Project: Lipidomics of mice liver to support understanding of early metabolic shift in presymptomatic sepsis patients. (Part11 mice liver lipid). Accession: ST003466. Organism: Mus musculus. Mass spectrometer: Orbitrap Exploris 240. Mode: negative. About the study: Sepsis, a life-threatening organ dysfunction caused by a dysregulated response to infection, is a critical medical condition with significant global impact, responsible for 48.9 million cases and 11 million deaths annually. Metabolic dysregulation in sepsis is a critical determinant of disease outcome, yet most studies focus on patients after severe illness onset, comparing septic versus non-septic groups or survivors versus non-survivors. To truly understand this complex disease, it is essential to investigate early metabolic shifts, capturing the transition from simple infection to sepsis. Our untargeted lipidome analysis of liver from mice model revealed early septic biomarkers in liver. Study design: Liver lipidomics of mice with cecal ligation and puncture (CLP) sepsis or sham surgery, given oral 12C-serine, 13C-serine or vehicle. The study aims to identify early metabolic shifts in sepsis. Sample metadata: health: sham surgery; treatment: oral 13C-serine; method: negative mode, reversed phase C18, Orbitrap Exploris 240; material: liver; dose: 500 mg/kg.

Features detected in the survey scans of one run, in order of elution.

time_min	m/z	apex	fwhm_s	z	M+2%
8.16	903.429	7.2e4	9	-	-
8.16	271.921	7.0e4	28	-	-
8.17	813.479	1.2e5	9	-	-
8.17	894.168	9.4e4	9	-	-
8.17	841.458	5.9e4	6	-	-
8.18	1430.022	1.6e5	7	1	58
8.18	981.444	1.1e5	10	-	-
8.18	862.596	1.1e5	10	-	-
8.18	774.465	1.1e5	9	1	-
8.18	920.562	1.0e5	8	-	-
8.18	1043.415	9.3e4	9	-	-
8.18	1452.003	9.3e4	6	1	-
8.18	777.503	8.5e4	6	-	-
8.18	973.421	6.7e4	8	-	-
8.18	996.413	6.1e4	9	-	-
8.18	467.189	5.9e4	19	-	-
8.19	567.088	3.7e5	7	1	39
8.19	925.077	8.9e4	10	-	-
8.19	819.549	7.8e4	13	-	-
8.19	495.244	7.4e4	25	-	-
8.19	856.435	6.6e4	10	-	-
8.19	260.932	6.0e4	31	-	-
8.20	812.475	2.2e5	10	-	-
8.20	790.557	2.1e5	7	-	-
8.20	876.478	2.0e5	10	1	-
8.20	521.083	1.8e5	8	1	45
8.20	798.469	1.7e5	9	1	-
8.20	1026.521	1.4e5	12	-	-
8.20	918.470	1.4e5	10	-	-
8.20	959.535	1.3e5	10	-	-
8.20	866.455	1.0e5	10	-	-
8.20	840.454	9.4e4	10	-	-
8.20	1110.399	9.1e4	11	1	-
8.20	928.426	7.8e4	9	1	-
8.20	860.437	7.4e4	9	1	80
8.20	348.984	7.3e4	23	-	-
8.20	881.194	6.1e4	8	-	-
8.20	859.434	6.0e4	9	-	-
8.21	788.523	2.9e5	10	-	-
8.21	810.565	2.7e5	10	1	-
8.21	772.466	2.6e5	9	1	-
8.21	790.540	2.4e5	10	1	-
8.21	980.440	2.1e5	10	-	-
8.21	1042.411	1.3e5	10	-	-
8.21	465.247	1.1e5	15	-	-
8.21	1048.428	1.0e5	14	1	-
8.21	595.101	8.8e4	7	-	-
8.21	879.195	8.5e4	7	-	-
8.21	820.547	8.3e4	9	-	-
8.21	880.195	8.0e4	5	3	-
8.21	982.532	6.4e4	17	-	-
8.21	970.414	6.4e4	12	1	61
8.21	982.445	6.3e4	13	-	-
8.23	974.422	1.9e5	9	1	26
8.23	818.546	1.5e5	11	-	-
8.23	834.451	1.4e5	9	1	-
8.23	504.135	1.2e5	31	-	-
8.23	512.166	1.2e5	14	-	-
8.23	902.424	1.0e5	10	-	-
8.23	212.946	8.0e4	41	-	-
8.23	1012.454	7.0e4	9	-	-
8.23	845.564	6.6e4	11	-	-
8.24	964.550	1.3e5	11	1	-
8.24	1027.523	8.5e4	9	1	-
8.24	919.476	7.5e4	9	-	-
8.24	794.170	7.0e4	7	-	-
8.24	867.463	7.0e4	10	-	-
8.24	347.020	6.9e4	21	-	-
8.24	362.934	5.9e4	43	-	-
8.25	958.533	2.3e5	12	-	-
8.25	875.158	1.4e5	14	1	-
8.25	944.463	9.5e4	10	-	-
8.25	795.165	7.9e4	7	1	41
8.25	886.533	6.9e4	9	-	-
8.25	913.544	6.9e4	8	-	-
8.25	300.013	6.7e4	12	-	-
8.25	1094.507	6.6e4	10	1	-
8.25	918.407	6.2e4	9	-	-
8.26	814.500	1.8e5	9	1	-
8.26	793.168	7.5e4	7	-	-
8.27	308.908	8.9e4	84	-	-
8.28	261.892	1.4e5	52	-	-
8.30	636.482	8.1e4	11	1	-
8.32	568.495	1.8e5	9	1	11
8.32	558.466	1.0e5	9	1	33
8.33	899.565	3.2e5	9	1	19
8.36	585.485	6.4e4	10	1	-
8.38	887.567	7.1e4	9	1	-
8.40	221.842	3.3e5	51	-	-
8.40	492.109	1.2e5	55	-	-
8.40	844.511	1.1e5	9	1	-
8.42	790.537	2.5e5	9	-	-
8.42	255.822	1.7e5	44	-	-
8.42	812.544	1.2e5	9	1	-
8.42	263.889	8.9e4	53	-	-
8.42	970.536	6.8e4	9	1	-
8.42	906.481	6.8e4	8	1	-
8.44	908.562	1.2e5	9	1	20
8.44	854.510	8.7e4	9	1	50
8.44	922.493	6.9e4	9	1	-
8.44	223.839	6.7e4	51	-	-
8.44	318.023	6.3e4	25	-	-
8.45	938.468	3.6e5	9	1	-
8.45	876.498	3.1e5	9	1	20
8.45	838.491	1.7e5	9	1	-
8.45	1006.455	1.6e5	11	1	26
8.45	860.470	1.1e5	11	-	-
8.45	1068.426	1.1e5	9	-	-
8.45	874.500	8.0e4	9	1	-
8.45	1482.053	6.1e4	7	-	-
8.46	798.481	1.7e5	11	1	-
8.46	502.138	1.7e5	29	-	-
8.46	791.540	1.4e5	9	1	-
8.46	494.106	1.3e5	27	-	-
8.46	1000.439	1.1e5	11	1	30
8.46	825.497	9.0e4	11	1	-
8.46	928.437	8.2e4	10	1	47
8.46	209.834	8.1e4	49	-	-
8.46	892.471	7.8e4	10	1	-
8.46	1136.413	7.3e4	10	1	44
8.47	855.594	2.7e5	9	1	-
8.47	902.497	1.0e5	9	1	-
8.47	944.485	9.8e4	10	-	-
8.47	824.484	9.6e4	11	-	-
8.47	866.469	7.6e4	9	-	-
8.48	1074.444	8.2e4	10	-	-
8.48	940.473	7.1e4	9	1	-
8.48	811.522	6.0e4	7	-	-
8.49	257.819	1.4e5	45	-	-
8.49	1069.431	6.8e4	10	1	-
8.50	772.528	2.9e5	11	1	15
8.50	922.578	6.1e4	11	1	-
8.57	378.918	1.7e5	45	-	-
8.57	232.915	7.0e4	45	-	-
8.57	866.591	6.0e4	14	1	-
8.63	321.904	8.5e4	45	-	-
8.65	242.943	3.9e5	76	-	-
8.65	812.581	2.3e5	11	1	17
8.65	638.834	8.5e4	43	-	-
8.65	430.859	6.6e4	31	-	-
8.67	368.889	6.1e4	31	-	-
8.68	832.510	1.3e5	17	1	-
8.68	748.528	1.2e5	10	1	15
8.69	878.591	2.7e5	10	1	-
8.69	446.906	7.0e4	30	-	-
8.71	570.846	1.2e5	46	-	-
8.71	752.523	1.1e5	9	1	22
8.71	894.481	8.5e4	15	1	22
8.72	248.900	1.2e5	47	-	-
8.77	508.876	1.4e5	45	-	-
8.78	766.532	2.1e5	18	1	13
8.78	884.562	1.6e5	11	1	-
8.80	709.551	8.5e4	9	1	-
8.80	778.561	6.2e4	10	1	-
8.81	576.863	9.6e4	42	-	-
8.81	946.532	7.4e4	9	1	-
8.82	838.596	2.6e5	12	1	-
8.82	913.581	7.5e4	9	1	-
8.83	372.901	1.9e5	53	-	-
8.83	352.854	6.9e4	3	-	-
8.84	887.565	1.3e5	9	1	17
8.87	310.931	1.9e5	47	-	-
8.87	220.814	5.8e4	43	-	-
8.90	440.889	2.5e5	49	-	-
8.91	502.859	1.2e5	45	-	-
8.94	858.487	7.6e4	10	1	-
8.94	260.932	6.0e4	21	-	-
8.95	855.595	3.2e5	10	1	-
8.95	790.500	2.6e5	8	1	15
8.96	920.457	8.4e4	10	-	-
8.97	852.470	1.3e5	10	1	22
8.97	842.591	9.4e4	16	-	-
8.98	494.245	3.5e5	45	-	-
8.98	467.189	8.7e4	13	-	-
8.98	789.584	7.7e4	8	-	-
8.98	535.289	7.6e4	49	-	-
8.98	1146.531	7.2e4	10	-	-
8.98	922.578	7.1e4	14	1	-
8.98	1128.476	5.9e4	12	-	-
8.99	1085.128	1.9e5	10	1	102
8.99	729.106	1.3e5	8	-	-
8.99	1016.574	1.2e5	10	-	-
8.99	203.074	9.6e4	10	-	-
8.99	211.949	9.3e4	17	-	-
8.99	994.574	8.6e4	10	-	-
8.99	1082.490	8.4e4	10	1	-
8.99	543.224	8.2e4	16	-	-
8.99	1006.537	8.0e4	8	-	-
8.99	1079.547	7.0e4	8	-	-
8.99	318.023	6.9e4	16	-	-
9.01	775.596	2.7e5	10	1	17
9.01	491.359	1.5e5	12	1	-
9.01	203.082	8.7e4	10	-	-
9.01	201.071	8.4e4	12	-	-
9.01	1084.567	7.3e4	7	-	-
9.01	300.013	6.4e4	15	-	-
9.02	930.554	3.8e5	10	1	19
9.02	1144.525	2.9e5	10	1	-
9.02	895.582	2.3e5	10	1	19
9.02	1138.507	2.1e5	10	1	29
9.02	962.553	2.1e5	10	1	-
9.02	998.524	1.9e5	10	1	42
9.02	1066.511	1.8e5	11	1	48
9.02	1030.538	1.5e5	10	1	-
9.02	1206.496	1.5e5	11	1	25
9.02	788.580	1.4e5	10	-	-
9.02	1021.198	1.2e5	12	1	-
9.02	1212.515	9.5e4	12	1	-
9.02	1134.498	8.3e4	11	1	60
9.02	1026.527	8.3e4	11	1	67
9.02	1025.535	7.9e4	10	-	-
9.02	984.547	5.8e4	15	-	-
9.03	936.550	2.9e5	10	1	43
9.03	728.107	1.6e5	7	-	-
9.03	907.207	1.5e5	8	-	-
9.03	943.184	1.1e5	9	1	98
9.03	495.244	9.5e4	13	-	-
9.03	1092.510	9.0e4	10	1	-
9.03	1160.497	8.5e4	9	1	70
9.03	1274.482	8.4e4	12	1	-
9.03	1014.505	8.2e4	11	1	-
9.03	843.591	6.3e4	13	1	-
9.04	992.571	1.7e5	10	1	-
9.04	203.087	1.7e5	12	-	-
9.04	465.247	1.1e5	18	-	-
9.04	1040.567	1.0e5	11	1	-
9.04	507.294	7.9e4	13	-	-
9.04	1098.527	6.2e4	10	1	-
9.05	1082.555	1.6e5	11	1	-
9.05	908.209	1.5e5	8	1	47
9.05	820.511	1.5e5	10	-	-
9.05	1025.157	1.2e5	9	1	109
9.05	1060.560	1.0e5	10	1	-
9.05	222.985	8.8e4	45	-	-
9.05	939.554	8.4e4	8	-	-
9.05	952.528	7.4e4	11	1	-
9.05	1024.523	6.7e4	8	-	-
9.05	313.078	6.5e4	6	-	-
9.05	730.106	6.5e4	8	-	-
9.06	727.108	2.3e5	8	-	-
9.06	1012.571	1.0e5	9	1	-
9.06	1137.504	8.9e4	12	-	-
9.06	1011.558	7.0e4	10	-	-
9.06	1094.516	6.7e4	10	-	-
9.07	1004.538	1.3e5	11	1	-
9.07	1020.519	9.8e4	10	1	-
9.07	977.171	6.0e4	10	-	-
9.07	1223.475	6.0e4	6	-	-
9.07	950.468	6.0e4	7	-	-
9.08	252.997	2.9e5	47	-	-
9.08	1023.198	8.6e4	14	-	-
9.08	882.481	7.7e4	11	1	-
9.08	225.002	6.9e4	16	-	-
9.08	1108.552	6.7e4	12	-	-
9.08	821.515	6.5e4	10	-	-
9.09	790.539	2.3e5	10	1	-
9.10	767.542	1.9e5	11	-	-
9.10	953.122	6.3e4	8	-	-
9.11	905.610	1.9e5	10	1	-
9.11	212.946	6.8e4	18	-	-
9.12	846.547	3.6e5	11	1	16
9.12	909.522	7.8e4	11	-	-
9.14	838.558	1.1e5	9	1	22
9.14	830.523	6.9e4	12	1	-
9.15	766.539	3.9e5	11	-	-
9.15	904.606	3.0e5	11	-	-
9.15	768.533	1.2e5	12	-	-
9.15	976.505	1.1e5	9	1	33
9.15	914.535	1.1e5	9	1	-
9.15	816.517	7.3e4	13	-	-
9.16	1044.493	6.8e4	11	1	-
9.17	908.517	1.9e5	10	-	-
9.20	255.822	1.2e5	18	-	-
9.21	257.819	1.4e5	17	-	-
9.22	576.863	8.0e4	17	-	-
9.25	226.966	7.8e4	70	-	-
9.26	207.837	2.9e5	17	-	-
9.26	205.840	2.8e5	15	-	-
9.26	215.868	2.7e5	13	-	-
9.26	235.926	2.3e5	3	-	-
9.26	217.866	1.9e5	8	-	-
9.26	225.897	1.5e5	3	-	-
9.26	209.834	1.1e5	17	-	-
9.26	352.854	8.0e4	7	-	-
9.26	225.798	6.1e4	3	-	-
9.26	218.817	5.9e4	15	-	-
9.27	638.834	7.3e4	19	-	-
9.27	430.860	6.4e4	16	-	-
9.29	570.846	1.1e5	18	-	-
9.33	774.543	6.7e4	12	-	-
9.35	790.539	2.7e5	11	1	-
9.35	254.957	1.8e5	61	-	-
9.36	229.920	1.6e5	14	-	-
9.37	724.528	6.7e4	13	-	-
9.38	203.978	7.9e4	26	-	-
9.38	440.910	5.9e4	36	-	-
9.39	698.512	1.6e5	10	1	-
9.39	1134.486	6.4e4	12	-	-
9.39	204.957	6.1e4	28	-	-
9.40	1076.461	7.9e4	15	-	-
9.40	495.220	5.9e4	9	-	-
9.41	992.494	1.8e5	17	-	-
9.41	941.495	8.6e4	10	-	-
9.41	1201.470	7.9e4	14	-	-
9.41	1268.454	7.7e4	15	-	-
9.41	348.984	7.4e4	26	-	-
9.41	998.510	6.7e4	15	-	-
9.41	943.560	5.8e4	10	-	-
9.42	797.550	1.5e5	12	1	-
9.42	1060.482	1.2e5	16	-	-
9.42	1034.537	1.0e5	12	1	-
9.42	920.558	8.1e4	11	1	-
9.42	954.506	7.5e4	12	1	-
9.42	1262.436	7.3e4	14	-	-
9.42	1128.471	6.9e4	16	-	-
9.42	1062.481	6.3e4	12	-	-
9.43	821.565	3.3e5	13	1	-
9.43	228.960	2.8e5	49	-	-
9.43	1071.512	1.9e5	15	-	-
9.43	1133.483	1.3e5	14	-	-
9.43	1024.511	9.9e4	12	-	-
9.43	932.521	8.8e4	13	1	-
9.43	1063.488	8.7e4	16	-	-
9.43	258.952	7.5e4	24	-	-
9.43	1148.452	6.9e4	8	1	-
9.44	728.523	4.0e5	10	1	18
9.44	1064.491	2.8e5	14	1	-
9.44	918.555	2.7e5	12	-	-
9.44	808.588	2.6e5	10	1	-
9.44	1138.496	1.7e5	14	-	-
9.44	940.490	1.5e5	12	-	-
9.44	1008.474	1.2e5	14	1	54
9.44	744.556	7.8e4	11	1	-
9.44	914.494	7.5e4	9	-	-
9.44	1089.126	6.0e4	7	1	-
9.44	1116.502	5.8e4	16	1	-
9.45	888.537	3.0e5	12	1	-
9.45	863.537	2.1e5	13	1	34
9.45	930.521	1.7e5	14	-	-
9.45	1086.129	1.6e5	8	1	49
9.45	946.504	1.4e5	13	1	-
9.45	966.550	1.3e5	12	1	-
9.45	1019.504	1.1e5	13	1	51
9.45	878.509	7.8e4	10	1	-
9.45	1061.486	6.7e4	18	-	-
9.45	805.658	6.6e4	12	-	-
9.45	949.508	6.1e4	8	-	-
9.47	941.553	3.8e5	13	1	-
9.47	956.523	2.1e5	12	1	22
9.47	1085.129	1.2e5	11	-	-
9.47	1086.483	1.2e5	12	1	44
9.47	1048.513	8.4e4	13	1	46
9.47	950.508	8.1e4	12	-	-
9.47	1194.450	7.2e4	16	1	-
9.47	842.591	6.8e4	12	1	-
9.48	919.558	1.5e5	14	-	-
9.48	987.546	9.1e4	12	-	-
9.48	1122.451	7.4e4	14	1	-
9.48	1102.526	7.1e4	10	-	-
9.48	817.553	6.9e4	10	-	-
9.48	1154.469	6.9e4	15	-	-
9.49	862.534	3.8e5	14	-	-
9.49	204.974	2.7e5	51	-	-
9.49	924.509	2.7e5	13	1	-
9.49	907.207	2.3e5	9	1	71
9.49	1132.479	2.3e5	15	-	-
9.49	1018.494	1.5e5	14	-	-
9.49	981.136	1.4e5	8	-	-
9.49	804.497	1.3e5	10	-	-
9.49	1139.500	1.2e5	8	-	-
9.49	993.498	1.1e5	14	-	-
9.49	937.543	9.9e4	10	-	-
9.49	951.519	8.7e4	13	-	-
9.49	995.500	8.6e4	14	-	-
9.49	990.165	7.5e4	7	1	83
9.49	1011.195	6.7e4	8	1	-
9.50	727.108	2.7e5	10	1	60
9.50	982.134	1.6e5	10	-	-
9.50	980.133	1.4e5	7	-	-
9.50	973.107	9.1e4	6	-	-
9.50	1066.497	7.9e4	15	-	-
9.50	1072.515	7.2e4	13	-	-
9.51	1200.468	1.2e5	14	-	-
9.51	565.281	1.1e5	48	-	-
9.51	921.150	9.6e4	12	1	80
9.51	933.215	8.9e4	10	1	94
9.51	931.525	7.9e4	15	-	-
9.51	300.004	7.1e4	21	-	-
9.51	1096.509	6.7e4	12	-	-
9.51	1150.459	6.5e4	15	1	-
9.52	1022.201	1.7e5	10	-	-
9.52	875.145	6.1e4	18	-	-
9.53	943.183	1.7e5	10	1	95
9.54	972.106	1.4e5	8	-	-
9.54	970.107	1.1e5	7	1	-
9.54	974.104	8.1e4	5	1	-
9.54	983.136	7.7e4	9	-	-
9.54	966.208	6.3e4	10	-	-
9.54	1007.125	6.0e4	10	1	-
9.55	1021.199	1.8e5	11	-	-
